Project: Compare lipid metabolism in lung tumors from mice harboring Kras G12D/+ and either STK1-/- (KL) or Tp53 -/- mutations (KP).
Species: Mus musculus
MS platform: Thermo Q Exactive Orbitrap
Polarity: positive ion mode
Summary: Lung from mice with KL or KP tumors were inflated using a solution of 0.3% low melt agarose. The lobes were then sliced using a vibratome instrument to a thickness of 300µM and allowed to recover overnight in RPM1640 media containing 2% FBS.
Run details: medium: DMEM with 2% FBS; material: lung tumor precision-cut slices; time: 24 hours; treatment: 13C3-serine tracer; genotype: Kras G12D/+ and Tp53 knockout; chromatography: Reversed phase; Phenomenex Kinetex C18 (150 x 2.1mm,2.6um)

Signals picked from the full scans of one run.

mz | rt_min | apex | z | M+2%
730.574 | 13.20 | 9.5e7 | 1 | 9
565.566 | 13.20 | 1.7e7 | 1 | -
782.604 | 13.20 | 7.7e6 | - | -
780.590 | 13.23 | 5.7e7 | 1 | -
660.556 | 13.23 | 4.4e7 | 1 | 9
772.621 | 13.23 | 1.9e7 | 1 | -
825.684 | 13.23 | 9.9e6 | 1 | -
643.529 | 13.23 | 8.3e6 | 1 | 12
824.652 | 13.24 | 3.4e7 | 1 | 14
603.572 | 13.26 | 1.2e7 | 1 | 9
664.624 | 13.26 | 9.5e6 | 1 | 14
568.535 | 13.27 | 1.4e7 | 1 | 7
766.655 | 13.27 | 1.4e7 | 1 | 34
690.618 | 13.27 | 1.1e7 | 1 | -
848.615 | 13.27 | 1.1e7 | 1 | 19
636.556 | 13.27 | 6.1e7 | 1 | 9
784.666 | 13.27 | 4.6e7 | 1 | 30
890.663 | 13.27 | 1.9e7 | 1 | 18
774.637 | 13.28 | 2.3e7 | 1 | 11
732.590 | 13.28 | 2.1e7 | 1 | 13
601.519 | 13.28 | 2.0e7 | 1 | 8
804.590 | 13.29 | 1.4e7 | 1 | 13
782.606 | 13.29 | 1.3e7 | 1 | -
809.650 | 13.31 | 1.1e7 | 1 | -
787.669 | 13.32 | 5.6e8 | 1 | 21
810.682 | 13.33 | 4.6e7 | 1 | 25
792.670 | 13.33 | 1.4e7 | 1 | 25
771.637 | 13.34 | 9.3e6 | 1 | 17
1600.345 | 13.34 | 1.2e7 | 1 | 73
594.581 | 13.36 | 9.0e6 | 1 | 12
576.571 | 13.37 | 9.8e6 | 1 | 14
813.684 | 13.38 | 1.6e9 | 1 | 19
1626.361 | 13.38 | 3.7e7 | 1 | 66
822.739 | 13.38 | 3.3e7 | 1 | 14
835.665 | 13.38 | 2.9e7 | 1 | -
790.632 | 13.42 | 2.4e7 | 1 | 12
866.663 | 13.44 | 2.2e7 | 1 | 16
627.641 | 13.44 | 1.9e7 | 1 | 10
609.630 | 13.44 | 1.9e7 | 1 | 12
586.540 | 13.48 | 2.1e8 | 1 | 8
569.514 | 13.48 | 1.7e7 | 1 | 9
551.503 | 13.49 | 3.9e8 | 1 | 7
591.495 | 13.49 | 1.9e7 | 1 | 11
816.647 | 13.50 | 3.0e7 | 1 | 14
800.653 | 13.50 | 7.6e6 | 1 | 16
836.696 | 13.51 | 9.4e6 | 1 | 26
786.682 | 13.51 | 7.4e6 | 1 | 92
899.779 | 13.56 | 2.5e8 | 1 | 17
620.597 | 13.56 | 3.3e7 | 1 | 10
602.587 | 13.56 | 3.2e7 | 1 | 9
830.707 | 13.56 | 2.0e7 | 1 | 17
974.750 | 13.56 | 8.3e6 | 1 | 24
896.770 | 13.57 | 2.1e8 | 1 | 23
839.699 | 13.57 | 1.7e8 | 1 | 19
904.735 | 13.58 | 8.5e6 | - | -
812.697 | 13.59 | 1.1e7 | - | -
642.545 | 13.61 | 4.1e7 | 1 | 5
625.519 | 13.61 | 1.2e7 | 1 | -
798.681 | 13.62 | 9.9e6 | 1 | 26
832.240 | 13.62 | 8.1e6 | 1 | 46
612.556 | 13.63 | 7.7e7 | 1 | 8
789.684 | 13.63 | 6.4e7 | 1 | 51
669.598 | 13.63 | 9.0e6 | - | -
577.519 | 13.65 | 8.0e7 | 1 | 9
646.613 | 13.66 | 2.8e8 | 1 | 13
628.602 | 13.66 | 2.4e8 | 1 | 13
668.595 | 13.66 | 2.1e7 | - | -
842.663 | 13.67 | 3.0e7 | 1 | 16
815.699 | 13.69 | 2.2e8 | 1 | 43
801.684 | 13.69 | 1.4e8 | 1 | 17
824.616 | 13.69 | 9.1e6 | 1 | -
686.571 | 13.72 | 2.6e7 | 1 | 9
618.545 | 13.74 | 6.5e7 | 1 | 7
601.519 | 13.74 | 3.8e7 | 1 | -
874.653 | 13.75 | 8.6e6 | 1 | -
644.561 | 13.75 | 8.1e7 | 1 | 10
627.534 | 13.75 | 2.7e7 | 1 | 10
655.603 | 13.75 | 2.4e7 | 1 | 9
649.516 | 13.75 | 1.0e7 | 1 | 9
866.663 | 13.75 | 8.4e6 | 1 | -
666.639 | 13.76 | 2.8e7 | 1 | 12
827.699 | 13.76 | 2.5e7 | 1 | 15
850.632 | 13.76 | 1.3e7 | 1 | 19
826.632 | 13.80 | 7.5e6 | 1 | -
740.676 | 13.82 | 4.8e7 | 1 | 14
892.678 | 13.82 | 1.8e7 | 1 | 17
672.628 | 13.82 | 8.3e6 | 1 | 14
662.571 | 13.83 | 5.8e7 | 1 | 11
948.792 | 13.83 | 1.4e7 | - | -
645.545 | 13.83 | 1.2e7 | 1 | 13
949.795 | 13.84 | 6.2e7 | 1 | -
946.785 | 13.87 | 5.8e7 | 1 | -
620.561 | 13.87 | 3.7e7 | 1 | 9
951.802 | 13.87 | 1.3e7 | - | -
603.534 | 13.88 | 5.2e7 | 1 | 8
868.679 | 13.88 | 2.5e7 | 1 | 15
629.550 | 13.88 | 9.8e6 | 1 | 12
638.571 | 13.89 | 6.0e7 | 1 | 10
875.779 | 13.91 | 2.0e8 | 1 | 17
877.725 | 13.91 | 1.4e7 | 1 | 22
